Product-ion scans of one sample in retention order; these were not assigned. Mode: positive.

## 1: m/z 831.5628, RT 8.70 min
# small (up to 5%)
108.085	175.138	186.123	447.295	653.425	763.002	827.525	829.557
# medium (5 to 25%)
215.144
# large (over 25%)
831.562

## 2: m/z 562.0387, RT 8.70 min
# medium (5 to 25%)
87.045	117.094	177.115	389.255	447.293	463.295	503.319	505.339	559.387
# large (over 25%)
562.035

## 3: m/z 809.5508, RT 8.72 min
# small (up to 5%)
99.084	117.095	133.086	175.136	186.126	196.026	319.180	331.212	667.440
# large (over 25%)
809.551

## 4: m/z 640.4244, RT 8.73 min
# medium (5 to 25%)
99.082	117.093	175.131	313.210	419.277	433.249	637.065	637.394	637.746
# large (over 25%)
640.426

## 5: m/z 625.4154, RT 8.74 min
# medium (5 to 25%)
117.091	133.088	349.182	389.256	600.724	622.729	623.390
# large (over 25%)
622.035	623.046	625.415

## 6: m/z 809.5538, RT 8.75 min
# small (up to 5%)
97.072	108.090	117.094	122.065	162.910	221.147	301.944	313.209	331.208
# large (over 25%)
809.553

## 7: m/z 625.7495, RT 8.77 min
# medium (5 to 25%)
115.079	117.094	191.133	331.216	389.253	585.873	601.053	623.038	623.388
# large (over 25%)
625.749

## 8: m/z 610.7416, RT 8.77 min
# medium (5 to 25%)
133.086	313.202	349.193	381.234	393.215	407.192	563.354	592.387	608.391
# large (over 25%)
610.739

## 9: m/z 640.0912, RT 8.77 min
# medium (5 to 25%)
115.075	133.091	158.968	175.143	233.182	389.256	447.318	571.351	597.350
# large (over 25%)
640.089

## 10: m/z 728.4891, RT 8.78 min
# small (up to 5%)
99.084	115.078	117.091	175.137	375.207	505.342	621.420	699.489	704.145
# large (over 25%)
728.488

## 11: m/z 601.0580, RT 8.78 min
# medium (5 to 25%)
133.086	313.202	377.214	389.255	393.222	447.294	506.338	527.330
# large (over 25%)
117.092	601.060

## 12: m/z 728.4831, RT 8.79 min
# small (up to 5%)
389.217	389.255	447.288	699.490	699.984	700.983	703.453	703.791	704.126
# large (over 25%)
728.483

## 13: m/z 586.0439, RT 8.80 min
# medium (5 to 25%)
147.069	184.885	352.216	377.176	447.288	491.294	535.330	567.063	582.704
# large (over 25%)
586.041

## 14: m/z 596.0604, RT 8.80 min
# medium (5 to 25%)
133.090	175.132	177.110	186.127	331.208	389.253	393.212	509.293	593.368
# large (over 25%)
596.056

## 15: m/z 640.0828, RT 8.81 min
# medium (5 to 25%)
115.079	184.891	301.138	313.202	585.397	593.365	597.070
# large (over 25%)
410.240	571.859	640.084

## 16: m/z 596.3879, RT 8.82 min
# medium (5 to 25%)
313.196	350.186	389.245	393.216	447.293	449.268	505.332	581.340	593.362
# large (over 25%)
596.386

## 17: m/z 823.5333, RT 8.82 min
# small (up to 5%)
103.040	108.087	117.091	157.122	389.245	405.205	447.281	695.415
# medium (5 to 25%)
175.133
# large (over 25%)
823.534

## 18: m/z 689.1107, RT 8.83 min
# small (up to 5%)
349.255	391.229	524.341	629.740	670.417
# medium (5 to 25%)
117.088	133.085	686.425	687.091
# large (over 25%)
689.109

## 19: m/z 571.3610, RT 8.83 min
# medium (5 to 25%)
100.086	305.151	333.147	363.191	447.286	454.786	468.275	568.559
# large (over 25%)
117.091	571.361

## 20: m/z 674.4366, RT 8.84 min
# medium (5 to 25%)
535.338	614.743	641.435	671.403	671.461	671.750	671.951	672.674
# large (over 25%)
670.952	674.436

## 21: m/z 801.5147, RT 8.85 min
# small (up to 5%)
117.089	233.174	389.240	419.214	477.260	765.494	766.496	772.510	782.481
# large (over 25%)
801.513

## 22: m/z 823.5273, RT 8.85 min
# small (up to 5%)
108.086	175.129	233.171	289.120	389.233	447.287	521.284	795.019
# medium (5 to 25%)
117.090
# large (over 25%)
823.527

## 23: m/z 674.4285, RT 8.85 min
# small (up to 5%)
461.270	672.387
# medium (5 to 25%)
177.111	615.064	641.413	670.942	671.457	671.947	672.922
# large (over 25%)
674.427

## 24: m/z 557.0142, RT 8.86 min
# medium (5 to 25%)
117.090	240.915	301.201	308.902	319.176	405.201	445.282	538.012
# large (over 25%)
389.245	557.013

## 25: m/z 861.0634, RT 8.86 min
# small (up to 5%)
89.062	115.075	117.090	255.154	537.315	769.475	857.562
# medium (5 to 25%)
173.092	859.539
# large (over 25%)
861.062

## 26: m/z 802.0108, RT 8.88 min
# small (up to 5%)
115.074	117.087	175.131	186.118	233.168	303.130	389.240	477.257	563.369
# large (over 25%)
802.011

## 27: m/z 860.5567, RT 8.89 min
# small (up to 5%)
144.070	173.097	244.157	389.238	422.264	447.283	790.493	791.503	858.533
# large (over 25%)
860.554

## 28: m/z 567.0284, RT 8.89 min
# medium (5 to 25%)
90.976	117.087	158.962	226.946	305.155	373.214	377.203	447.279	563.359
# large (over 25%)
567.024

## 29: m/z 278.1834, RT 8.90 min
# large (over 25%)
91.052	105.068	117.067	178.073	179.080	191.081	204.088	205.096	218.104	233.127

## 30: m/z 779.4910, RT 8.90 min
# small (up to 5%)
157.101	186.122	373.227	375.190	491.268	492.280	724.430	750.484	751.479
# large (over 25%)
779.491

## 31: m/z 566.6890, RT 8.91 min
# medium (5 to 25%)
158.958	184.888	305.149	319.165	324.869	432.258	447.286	499.308	532.326
# large (over 25%)
566.690

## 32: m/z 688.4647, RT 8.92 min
# large (over 25%)
117.087	175.128	233.167	331.199	389.241	447.283	505.317	506.323	563.362	679.441

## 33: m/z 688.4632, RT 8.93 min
# large (over 25%)
117.089	175.127	313.188	331.196	389.239	447.276	505.318	563.359	621.398	679.433

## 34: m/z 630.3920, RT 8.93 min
# small (up to 5%)
628.886
# medium (5 to 25%)
99.079	115.076	117.089	133.085	389.205	407.172	419.268	563.349
# large (over 25%)
630.391

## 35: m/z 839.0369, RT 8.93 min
# small (up to 5%)
157.117	186.118	195.142	782.143	783.461	835.494
# medium (5 to 25%)
491.280	563.362	837.510
# large (over 25%)
839.036

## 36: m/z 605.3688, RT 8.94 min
# medium (5 to 25%)
133.083	157.119	314.196	389.244	395.237	417.238	432.248	447.279	586.030
# large (over 25%)
605.365

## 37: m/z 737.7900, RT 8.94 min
# medium (5 to 25%)
108.081	115.070	117.088	144.071	699.452	699.952	700.461	735.967
# large (over 25%)
735.457	737.787

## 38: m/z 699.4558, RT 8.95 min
# small (up to 5%)
99.077	115.070	117.088	175.129	186.119	197.108	389.237	447.281	679.443
# large (over 25%)
699.456

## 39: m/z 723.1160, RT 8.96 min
# medium (5 to 25%)
133.085	233.168	397.215	418.242	433.754	520.301	720.192	721.401
# large (over 25%)
721.465	723.118

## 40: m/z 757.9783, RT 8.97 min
# small (up to 5%)
331.167	389.200	389.239	447.285	505.320	562.334	729.483
# medium (5 to 25%)
728.477	728.983
# large (over 25%)
757.979

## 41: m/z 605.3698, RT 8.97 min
# medium (5 to 25%)
103.040	117.087	313.193	349.166	371.234	381.222	447.279	505.320	603.376
# large (over 25%)
605.373

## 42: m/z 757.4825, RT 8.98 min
# small (up to 5%)
117.089	175.131	233.170	389.243	505.325	679.431	728.486	728.982	729.475
# large (over 25%)
757.483

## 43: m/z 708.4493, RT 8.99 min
# medium (5 to 25%)
133.084	144.074	175.135	177.107	233.173	623.365	670.429	670.939	706.452
# large (over 25%)
708.447

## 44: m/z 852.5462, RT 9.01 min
# small (up to 5%)
115.075	117.089	186.122	233.175	255.155	331.198	521.269	753.440	823.542
# large (over 25%)
852.545

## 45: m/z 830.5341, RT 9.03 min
# small (up to 5%)
117.089	186.121	233.170	389.247	433.266	447.286	477.260	679.445	767.469
# large (over 25%)
830.536

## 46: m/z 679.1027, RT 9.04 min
# small (up to 5%)
319.171	404.213	432.258	677.445
# medium (5 to 25%)
144.074	173.099	175.132	381.222	597.334
# large (over 25%)
679.100

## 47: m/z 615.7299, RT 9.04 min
# medium (5 to 25%)
117.089	177.111	329.237	330.241	446.272	448.286	503.314	523.309	563.361
# large (over 25%)
615.727

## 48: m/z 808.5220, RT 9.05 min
# small (up to 5%)
108.087	117.089	157.121	175.132	233.173	433.233	491.282	780.032	786.493
# large (over 25%)
808.523

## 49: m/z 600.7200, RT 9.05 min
# medium (5 to 25%)
115.076	117.088	133.082	233.174	349.176	389.245	395.224	421.232	523.298
# large (over 25%)
600.719

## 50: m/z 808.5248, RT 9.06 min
# small (up to 5%)
103.039	157.121	175.130	186.120	273.178	447.289	505.334	723.440	780.027
# large (over 25%)
808.524

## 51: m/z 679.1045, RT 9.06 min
# small (up to 5%)
133.087	157.119	177.109	390.236	477.301	549.356	676.741	677.078	677.434
# large (over 25%)
679.102

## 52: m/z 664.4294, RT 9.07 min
# small (up to 5%)
115.074	359.208	479.279	549.334	593.379	609.735	610.071	661.733
# medium (5 to 25%)
133.083
# large (over 25%)
664.427

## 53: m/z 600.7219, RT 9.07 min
# medium (5 to 25%)
103.035	117.091	175.131	338.191	389.251	419.219	447.288	477.263	483.291
# large (over 25%)
600.720

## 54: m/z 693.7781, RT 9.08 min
# small (up to 5%)
305.155	313.198	319.128	351.219	389.243	403.238	448.268	505.335	691.435
# large (over 25%)
693.779

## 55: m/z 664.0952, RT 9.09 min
# small (up to 5%)
133.085	166.087	188.097	393.202	447.286	661.415	662.068	662.424
# medium (5 to 25%)
144.078
# large (over 25%)
664.093

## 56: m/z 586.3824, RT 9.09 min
# medium (5 to 25%)
117.090	313.198	389.243	403.248	447.287	494.307	506.341	580.756	584.363
# large (over 25%)
586.379

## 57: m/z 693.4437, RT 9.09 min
# small (up to 5%)
419.217	447.286	649.423
# medium (5 to 25%)
313.194	371.243	505.320	506.338	563.367	650.075
# large (over 25%)
693.443

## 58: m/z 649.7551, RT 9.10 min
# small (up to 5%)
255.153	319.169	393.201	446.288	447.286	483.296	505.334	646.732
# medium (5 to 25%)
117.091
# large (over 25%)
649.753

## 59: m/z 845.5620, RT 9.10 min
# small (up to 5%)
115.075	117.090	157.125	158.089	175.132	233.171	255.151	565.354	756.820
# large (over 25%)
845.561

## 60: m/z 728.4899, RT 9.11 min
# small (up to 5%)
117.091	157.119	233.171	331.202	389.246	447.286	621.410	679.452	725.446
# large (over 25%)
728.490

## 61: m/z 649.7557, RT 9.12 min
# small (up to 5%)
117.091	133.085	407.181	451.256	647.408
# medium (5 to 25%)
175.135	349.179	389.201	647.466
# large (over 25%)
649.754

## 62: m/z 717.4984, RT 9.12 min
# large (over 25%)
115.074	117.090	175.132	331.208	389.245	447.289	505.329	563.370	621.415	679.456

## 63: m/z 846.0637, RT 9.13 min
# small (up to 5%)
117.093	157.120	289.159	363.345	389.257	447.287	797.500	844.309	844.528
# large (over 25%)
846.064

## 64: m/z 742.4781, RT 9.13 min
# small (up to 5%)
144.075	157.124	166.083	177.111	221.135	389.245	447.767	505.336	565.358
# large (over 25%)
742.478

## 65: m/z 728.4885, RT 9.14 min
# small (up to 5%)
117.090	175.130	255.155	389.246	447.286	505.328	563.372	621.407	679.448
# large (over 25%)
728.489

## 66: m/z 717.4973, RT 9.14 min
# large (over 25%)
117.090	175.132	313.197	331.208	389.247	447.289	505.328	563.370	621.411	679.453

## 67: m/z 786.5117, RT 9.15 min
# small (up to 5%)
117.091	186.118	389.247	447.287	621.383	727.470	757.512	758.008	758.520
# large (over 25%)
786.511

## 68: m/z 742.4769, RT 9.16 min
# small (up to 5%)
157.115	210.111	698.445	740.482
# medium (5 to 25%)
144.073	506.318	549.364	664.448	698.119
# large (over 25%)
742.476

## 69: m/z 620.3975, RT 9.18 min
# small (up to 5%)
117.091	377.211	447.280	461.260
# medium (5 to 25%)
313.187	389.240	393.964	539.991	558.003
# large (over 25%)
620.395

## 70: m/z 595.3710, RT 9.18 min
# medium (5 to 25%)
115.074	133.082	194.120	331.205	359.184	389.246	446.269	447.276	576.377
# large (over 25%)
595.370

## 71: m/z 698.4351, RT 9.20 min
# small (up to 5%)
117.085	133.080	349.174	360.198	389.211	505.309	639.375	651.402	695.421
# large (over 25%)
698.434

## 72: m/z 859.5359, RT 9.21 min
# small (up to 5%)
103.034	115.072	117.090	205.101	389.242	563.363	737.482	805.817	806.170
# large (over 25%)
859.538

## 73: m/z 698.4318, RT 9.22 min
# small (up to 5%)
133.081	175.127	221.126	346.177	349.166	403.244	463.268	505.308	593.358
# large (over 25%)
698.431

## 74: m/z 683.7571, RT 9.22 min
# small (up to 5%)
117.087	133.083	173.089	177.104	388.209	447.753	551.316	681.056	681.408
# large (over 25%)
683.756

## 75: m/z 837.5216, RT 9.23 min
# small (up to 5%)
117.087	175.126	233.167	433.216	448.272	491.265	790.812	791.153	791.482
# large (over 25%)
837.521

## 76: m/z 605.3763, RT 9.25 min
# small (up to 5%)
133.077	233.167	331.192
# medium (5 to 25%)
117.087	389.239	447.276	461.271	505.313	563.350
# large (over 25%)
605.373

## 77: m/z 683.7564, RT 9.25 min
# small (up to 5%)
89.058	115.071	117.087	133.081	347.191	358.195	393.201	403.738	681.406
# large (over 25%)
683.755

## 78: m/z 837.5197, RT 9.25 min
# small (up to 5%)
121.043	175.124	447.275	505.321	549.302	665.383	781.136	791.486
# medium (5 to 25%)
791.151
# large (over 25%)
837.519

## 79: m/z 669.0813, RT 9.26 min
# small (up to 5%)
89.057	133.079	177.103	389.234	439.262	666.057	667.382
# medium (5 to 25%)
115.072	666.735
# large (over 25%)
669.081

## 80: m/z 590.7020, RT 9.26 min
# small (up to 5%)
108.082	117.089	331.189	371.227	389.231	468.287	587.862	588.346
# medium (5 to 25%)
588.336
# large (over 25%)
590.698

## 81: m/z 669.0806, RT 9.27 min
# small (up to 5%)
133.080	359.202	389.230	447.258	483.790	579.340	621.379	667.375
# medium (5 to 25%)
117.086
# large (over 25%)
669.080

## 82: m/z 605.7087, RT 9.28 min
# small (up to 5%)
117.089	175.125	587.878
# medium (5 to 25%)
331.197	389.234	447.273	461.264	505.308	519.803
# large (over 25%)
605.707

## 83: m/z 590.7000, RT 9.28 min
# small (up to 5%)
133.080	177.106	389.232	429.261
# medium (5 to 25%)
115.070	381.218	447.275	505.309	588.350
# large (over 25%)
590.698

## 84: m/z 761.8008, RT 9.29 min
# small (up to 5%)
728.460	728.975
# medium (5 to 25%)
757.484	759.496	759.985
# large (over 25%)
757.988	758.487	758.993	761.800

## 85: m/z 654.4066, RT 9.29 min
# small (up to 5%)
115.071	175.127	388.234	403.227	461.262	609.360	651.381
# medium (5 to 25%)
117.087	419.239
# large (over 25%)
654.403

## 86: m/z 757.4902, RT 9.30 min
# small (up to 5%)
117.088	233.166	389.238	447.275	505.318	563.356	621.396	737.471	738.488
# large (over 25%)
757.491

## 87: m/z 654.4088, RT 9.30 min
# small (up to 5%)
99.076	117.086	433.261	567.304	634.732	651.401	651.718	652.055
# medium (5 to 25%)
133.083
# large (over 25%)
654.407

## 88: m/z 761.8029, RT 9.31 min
# small (up to 5%)
702.119
# medium (5 to 25%)
757.486	759.493	759.994
# large (over 25%)
757.992	758.494	758.996	761.803

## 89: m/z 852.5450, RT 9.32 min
# small (up to 5%)
99.077	117.088	133.083	175.124	233.168	347.184	447.276	747.789	849.533
# large (over 25%)
852.548

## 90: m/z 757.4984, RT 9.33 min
# small (up to 5%)
117.089	175.128	389.240	447.282	505.321	621.401	679.440	732.458	732.792
# large (over 25%)
757.500

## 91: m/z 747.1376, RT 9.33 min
# medium (5 to 25%)
117.088	175.129	331.198	389.241	447.281	505.323	563.363	621.403	737.481
# large (over 25%)
747.138

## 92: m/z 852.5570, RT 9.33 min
# small (up to 5%)
191.125	215.140	291.213	331.202	563.364	621.404	709.442	737.470	811.501
# large (over 25%)
852.558

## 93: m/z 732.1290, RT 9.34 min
# small (up to 5%)
115.073	117.088	157.116	175.130	177.111	447.768	563.344	729.441	730.465
# large (over 25%)
732.127

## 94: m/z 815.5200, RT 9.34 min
# small (up to 5%)
117.090	157.099	175.132	359.204	389.242	447.277	505.318	761.479	787.016
# large (over 25%)
815.520

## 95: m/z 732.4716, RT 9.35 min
# small (up to 5%)
87.043	99.080	115.075	117.088	133.084	404.229	461.277	681.429	684.092
# large (over 25%)
732.471

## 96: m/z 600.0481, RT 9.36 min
# small (up to 5%)
175.132	375.214	568.777	593.334
# medium (5 to 25%)
117.089	313.188	447.285	468.305	505.331
# large (over 25%)
600.047

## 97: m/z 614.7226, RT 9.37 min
# medium (5 to 25%)
99.081	179.115	278.186	347.161	373.217	389.242	391.214	405.195	447.279
# large (over 25%)
614.723

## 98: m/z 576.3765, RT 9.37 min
# medium (5 to 25%)
99.078	133.084	375.193	389.244	447.288	460.274	491.280	563.371
# large (over 25%)
402.235	576.377

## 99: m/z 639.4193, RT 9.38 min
# small (up to 5%)
89.061	117.091	157.123	371.242	380.241	389.251	396.238	447.290	505.329
# large (over 25%)
639.418

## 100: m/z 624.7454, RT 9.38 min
# small (up to 5%)
89.060	133.087	337.206	403.242
# medium (5 to 25%)
117.091	505.328	539.998	623.027
# large (over 25%)
622.026	624.743

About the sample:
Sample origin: Mus musculus
Mass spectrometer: maXis
Run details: method: C18 reverse phase, positive ESI LC-MS/MS; treatment stage: Treatment; material: feces; time: day of treatment: d3; treatment: pHMO in drinking water
Tags: Metabolomics
Repository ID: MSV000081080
